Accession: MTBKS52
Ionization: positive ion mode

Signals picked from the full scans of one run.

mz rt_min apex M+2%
447.217 6.38 3.7e1 -
457.112 6.38 2.7e1 -
547.291 6.41 5.6e1 -
743.228 6.41 2.6e1 -
418.073 6.41 2.5e1 -
1581.466 6.42 3.9e1 -
807.187 6.42 3.9e1 -
141.960 6.42 3.9e1 -
833.165 6.42 2.6e1 -
605.290 6.42 2.5e1 -
826.300 6.42 1.6e1 -
272.098 6.42 1.6e1 -
818.206 6.42 1.5e1 -
299.236 6.42 1.3e1 -
281.224 6.43 2.9e1 -
417.078 6.43 2.2e1 -
521.268 6.43 1.5e1 -
154.993 6.43 1.4e1 -
555.132 6.43 1.4e1 -
282.228 6.43 1.2e1 -
145.934 6.45 1.2e1 -
169.976 6.46 1.6e1 -
186.959 6.48 3.6e1 -
158.001 6.48 1.4e1 -
166.089 6.49 1.9e1 -
419.099 6.51 5.1e1 -
171.994 6.52 1.8e1 -
149.954 6.52 1.2e1 -
112.962 6.53 1.4e1 -
139.988 6.53 1.2e1 -
182.990 6.54 1.1e1 -
139.994 6.55 1.2e1 -
145.932 6.56 1.2e1 -
241.887 6.58 1.4e1 -
112.959 6.58 1.2e1 -
117.937 6.60 1.2e1 -
800.285 6.62 3.5e1 -
769.359 6.62 3.3e1 -
271.207 6.62 2.5e1 -
513.298 6.62 1.5e1 -
566.214 6.62 1.4e1 -
315.235 6.63 4.9e1 -
567.317 6.63 3.4e1 -
316.232 6.63 1.6e1 -
154.993 6.67 1.1e1 -
156.965 6.69 1.8e1 -
111.984 6.71 2.6e1 -
184.981 6.71 1.1e1 -
158.002 6.73 2.0e1 -
154.989 6.75 1.7e1 -
159.965 6.75 1.6e1 -
112.016 6.77 3.6e1 -
186.959 6.78 4.3e1 -
112.963 6.78 1.5e1 -
110.018 6.82 2.4e1 -
171.992 6.82 1.4e1 -
154.988 6.84 1.3e1 -
156.968 6.87 1.7e1 -
112.961 6.87 1.6e1 -
182.984 6.89 1.2e1 -
100.507 6.90 1.7e1 -
114.972 6.92 1.5e1 -
599.174 6.93 2.9e1 -
143.962 6.94 1.3e1 -
139.988 6.95 1.5e1 -
171.990 6.95 1.2e1 -
113.966 6.96 5.7e1 -
169.978 6.96 1.6e1 -
111.522 6.99 1.3e1 -
315.233 6.99 1.7e1 -
600.315 7.00 3.5e1 -
182.979 7.02 1.6e1 -
159.968 7.02 1.6e1 -
114.968 7.02 1.3e1 -
557.160 7.03 3.5e1 -
111.518 7.03 1.1e1 -
102.017 7.03 1.1e1 -
631.146 7.04 1.7e1 -
156.971 7.04 1.5e1 -
145.932 7.04 1.4e1 -
115.966 7.06 2.0e1 -
154.986 7.06 1.8e1 -
236.942 7.08 1.1e1 -
159.965 7.09 1.7e1 -
171.995 7.09 1.4e1 -
429.999 7.09 2.5e1 -
111.984 7.10 2.2e1 -
186.954 7.12 4.8e1 -
186.958 7.14 4.9e1 -
169.977 7.14 1.4e1 -
114.971 7.14 1.2e1 -
117.959 7.15 1.2e1 -
680.427 7.16 5.0e1 -
487.339 7.16 4.5e1 -
621.440 7.16 4.5e1 -
594.284 7.16 3.0e1 -
167.146 7.16 1.8e1 -
249.155 7.16 1.2e1 -
681.419 7.17 6.0e1 -
159.119 7.17 5.0e1 -
360.276 7.17 4.1e1 -
367.187 7.17 3.9e1 -
1092.503 7.17 3.5e1 66
603.419 7.17 3.3e1 -
695.395 7.17 3.1e1 -
133.101 7.17 3.1e1 -
387.148 7.17 3.0e1 -
346.258 7.17 2.7e1 -
171.108 7.17 2.1e1 -
764.292 7.17 1.9e1 -
424.151 7.17 1.8e1 -
125.095 7.18 1.4e1 -
150.132 7.18 1.1e1 -
382.147 7.19 1.2e1 -
557.163 7.20 3.5e1 -
114.970 7.21 1.2e1 -
497.140 7.22 5.3e1 -
112.014 7.23 2.9e1 -
139.988 7.24 1.5e1 -
128.955 7.25 5.6e1 -
186.961 7.25 4.5e1 -
156.964 7.25 1.6e1 -
154.992 7.26 2.1e1 -
662.287 7.26 1.9e1 -
112.958 7.26 1.8e1 -
141.959 7.27 5.3e1 -
331.087 7.30 1.7e1 -
111.984 7.31 2.2e1 -
139.987 7.31 1.6e1 -
154.995 7.32 1.8e1 -
100.507 7.33 1.8e1 -
169.979 7.34 1.7e1 -
467.264 7.35 1.1e1 -
226.181 7.39 3.2e1 -
115.968 7.39 2.0e1 -
159.964 7.40 1.4e1 -
102.017 7.40 1.1e1 -
401.175 7.42 4.4e1 -
186.958 7.45 4.5e1 -
110.017 7.46 2.8e1 -
100.508 7.47 2.1e1 -
154.994 7.48 2.4e1 -
154.988 7.49 2.2e1 -
139.990 7.50 2.0e1 -
111.983 7.51 2.5e1 -
159.969 7.51 1.9e1 -
251.125 7.53 2.3e1 -
115.965 7.53 1.5e1 -
147.115 7.54 6.0e1 -
283.063 7.54 3.2e1 -
241.888 7.54 1.6e1 -
123.121 7.56 1.3e1 -
128.955 7.57 4.2e1 -
612.287 7.58 1.7e1 -
348.273 7.59 3.7e1 -
851.549 7.59 3.6e1 -
721.411 7.59 3.6e1 -
697.397 7.59 1.8e1 -
121.102 7.59 1.2e1 -
301.250 7.60 5.1e1 -
135.117 7.60 4.7e1 -
133.102 7.60 4.3e1 -
257.224 7.60 4.2e1 -
696.378 7.60 2.7e1 -
710.405 7.60 2.6e1 -
482.319 7.60 2.5e1 -
151.112 7.60 2.1e1 -
125.098 7.60 1.4e1 -
107.089 7.60 1.2e1 -
376.304 7.61 5.1e1 -
389.165 7.61 3.1e1 -
625.471 7.61 2.4e1 -
885.238 7.61 2.3e1 -
114.972 7.61 1.2e1 -
485.285 7.63 1.2e1 -
182.987 7.64 1.1e1 -
115.969 7.65 1.4e1 -
112.960 7.67 1.7e1 -
169.979 7.68 1.7e1 -
137.132 7.70 5.2e1 -
718.370 7.70 1.9e1 -
155.107 7.70 1.1e1 -
749.300 7.71 6.0e1 -
133.100 7.71 5.3e1 -
487.236 7.71 5.0e1 -
453.271 7.71 4.5e1 -
273.079 7.71 4.1e1 -
480.234 7.71 3.8e1 -
121.102 7.71 3.7e1 -
467.268 7.71 2.7e1 -
123.080 7.71 2.0e1 -
135.117 7.72 5.0e1 -
107.085 7.72 1.8e1 -
538.148 7.72 1.7e1 -
280.096 7.73 3.0e1 -
105.070 7.73 2.3e1 -
277.092 7.73 1.1e1 -
186.958 7.75 4.1e1 -
141.961 7.79 4.8e1 -
117.937 7.79 1.1e1 -
171.987 7.80 1.1e1 -
275.201 7.84 1.3e1 -
115.963 7.85 2.0e1 -
169.978 7.86 2.0e1 -
159.967 7.86 1.1e1 -
171.997 7.87 1.4e1 -
552.321 7.89 1.9e1 -
114.967 7.89 1.1e1 -
467.276 7.92 1.2e1 -
113.013 7.92 1.2e1 -
141.962 7.92 3.7e1 -
682.270 7.93 4.3e1 67
506.270 7.93 1.7e1 -
293.212 7.93 1.1e1 -
111.519 7.94 1.5e1 -
302.111 7.95 1.3e1 -
312.118 7.96 2.1e1 -
616.365 7.96 1.7e1 -
145.930 7.96 1.3e1 -
636.232 7.97 4.8e1 -
273.222 7.97 2.2e1 -
249.054 7.97 1.9e1 -
565.299 7.97 3.7e1 -
127.037 7.97 1.1e1 -
158.004 7.98 1.2e1 -
636.220 7.99 4.7e1 -
605.291 7.99 3.9e1 -
169.982 7.99 1.8e1 -
111.984 8.00 2.6e1 -
143.961 8.00 1.2e1 -
112.959 8.04 1.5e1 -
112.016 8.05 3.8e1 -
141.958 8.05 3.7e1 -
113.013 8.05 1.1e1 -
186.959 8.06 5.7e1 -
602.346 8.06 1.7e1 -
550.303 8.07 3.4e1 -
301.251 8.08 5.7e1 -
679.258 8.08 2.5e1 -
154.988 8.08 2.2e1 -
283.242 8.08 1.8e1 -
301.258 8.08 5.0e1 -
111.982 8.08 2.0e1 -
159.966 8.09 1.6e1 -
139.990 8.10 2.1e1 -
110.016 8.10 1.8e1 -
171.994 8.11 1.7e1 -
467.284 8.11 1.4e1 -
115.965 8.12 2.5e1 -
111.984 8.14 3.0e1 -
111.518 8.14 1.3e1 -
467.269 8.15 1.2e1 -
141.961 8.19 4.5e1 -
114.967 8.19 1.1e1 -
143.960 8.25 1.5e1 -
141.962 8.26 4.5e1 -
139.990 8.28 2.4e1 -
241.881 8.28 1.5e1 -
156.971 8.28 1.3e1 -
112.958 8.28 1.1e1 -
169.982 8.30 1.5e1 -
158.005 8.30 1.3e1 -
228.202 8.32 1.7e1 -
184.983 8.34 1.3e1 -
228.197 8.34 1.2e1 -
111.983 8.36 3.3e1 -
186.961 8.37 4.7e1 -
158.000 8.38 1.3e1 -
169.979 8.39 1.7e1 -
159.962 8.39 1.3e1 -
100.507 8.40 1.8e1 -
158.160 8.41 1.2e1 -
140.990 8.42 1.3e1 -
112.960 8.44 1.4e1 -
171.995 8.45 1.7e1 -
115.962 8.46 1.6e1 -
565.299 8.46 1.4e1 -
600.317 8.46 1.1e1 -
184.989 8.49 1.8e1 -
139.988 8.52 2.1e1 -
236.937 8.52 1.1e1 -
145.932 8.52 1.7e1 -
158.001 8.54 1.4e1 -
115.963 8.55 2.2e1 -
112.962 8.60 1.6e1 -
117.964 8.60 1.1e1 -
111.981 8.62 2.3e1 -
111.521 8.62 1.4e1 -
113.015 8.62 1.4e1 -
186.958 8.64 5.0e1 -
169.981 8.66 1.7e1 -
143.962 8.67 1.5e1 -
476.283 8.69 1.1e1 -
158.004 8.70 1.6e1 -
112.516 8.70 1.2e1 -
536.339 8.74 1.4e1 -
154.991 8.75 2.2e1 -
115.966 8.75 2.1e1 -
169.980 8.77 1.9e1 -
113.016 8.77 1.1e1 -
258.888 8.80 1.1e1 -
171.994 8.81 1.8e1 -
140.999 8.81 1.2e1 -
156.965 8.81 1.1e1 -
112.957 8.82 1.2e1 -
102.032 8.84 1.1e1 -
111.984 8.87 2.6e1 -
476.279 8.88 2.3e1 -
139.990 8.90 2.6e1 -
333.205 8.91 2.0e1 -
518.307 8.92 1.5e1 -
115.966 8.95 2.1e1 -
143.961 8.96 1.8e1 -
128.956 8.98 4.3e1 -
154.995 8.98 1.9e1 -
449.268 8.98 1.2e1 -
291.197 9.00 1.5e1 -
158.002 9.02 1.7e1 -
143.965 9.03 1.3e1 -
241.889 9.06 1.5e1 -
130.010 9.07 1.2e1 -
141.959 9.08 3.9e1 -
159.969 9.09 1.5e1 -
114.965 9.09 1.1e1 -
101.070 9.11 1.2e1 -
487.104 9.12 2.5e1 -
115.967 9.12 1.4e1 -
169.978 9.12 1.7e1 -
811.308 9.12 1.6e1 -
119.049 9.12 1.4e1 -
281.101 9.13 5.7e1 -
147.067 9.13 2.9e1 -
489.099 9.13 2.8e1 -
129.054 9.13 1.3e1 -
425.135 9.14 5.3e1 10
241.884 9.16 1.5e1 -
288.290 9.18 3.1e1 -
449.275 9.18 1.6e1 -
258.245 9.20 3.7e1 -
158.003 9.20 1.2e1 -
145.933 9.21 2.0e1 -
139.986 9.23 2.0e1 -
141.962 9.24 5.1e1 -
115.964 9.25 2.3e1 -
130.967 9.27 5.2e1 -
388.168 9.27 1.3e1 -
113.013 9.27 1.3e1 -
182.987 9.29 1.9e1 -
115.966 9.30 2.2e1 -
100.506 9.32 1.7e1 -
184.991 9.32 1.6e1 -
241.887 9.33 2.2e1 -
169.979 9.33 1.6e1 -
111.982 9.36 2.1e1 -
154.994 9.38 1.6e1 -
241.880 9.39 1.7e1 -
186.959 9.40 4.9e1 -
112.958 9.40 1.7e1 -
288.286 9.40 1.3e1 -
158.002 9.41 1.4e1 -
128.951 9.43 4.7e1 -
159.965 9.44 1.7e1 -
145.929 9.44 1.2e1 -
154.987 9.46 2.1e1 -
101.071 9.46 1.2e1 -
113.015 9.47 1.2e1 -
141.962 9.48 5.0e1 -
258.891 9.49 1.1e1 -
112.518 9.49 1.1e1 -
316.286 9.50 1.1e1 -
158.002 9.51 1.2e1 -
111.518 9.54 1.7e1 -
115.968 9.55 2.4e1 -
433.232 9.56 1.1e1 -
139.991 9.56 2.3e1 -
128.952 9.58 4.6e1 -
275.204 9.59 1.9e1 -
333.197 9.60 1.4e1 -
112.962 9.60 1.2e1 -
143.959 9.61 1.6e1 -
257.226 9.62 1.8e1 -
241.885 9.65 1.9e1 -
159.965 9.66 1.5e1 -
158.005 9.68 1.6e1 -
141.962 9.69 3.8e1 -
101.067 9.69 1.2e1 -
128.950 9.70 3.7e1 -
139.986 9.70 2.1e1 -
275.200 9.72 2.0e1 -
139.990 9.73 3.1e1 -
333.203 9.73 2.7e1 -
293.216 9.73 2.1e1 -
236.942 9.74 1.1e1 -
111.520 9.76 1.9e1 -
130.970 9.77 3.7e1 -
171.992 9.78 1.1e1 -
141.962 9.79 4.3e1 -
115.966 9.80 2.2e1 -
130.012 9.80 1.1e1 -
154.993 9.81 1.6e1 -
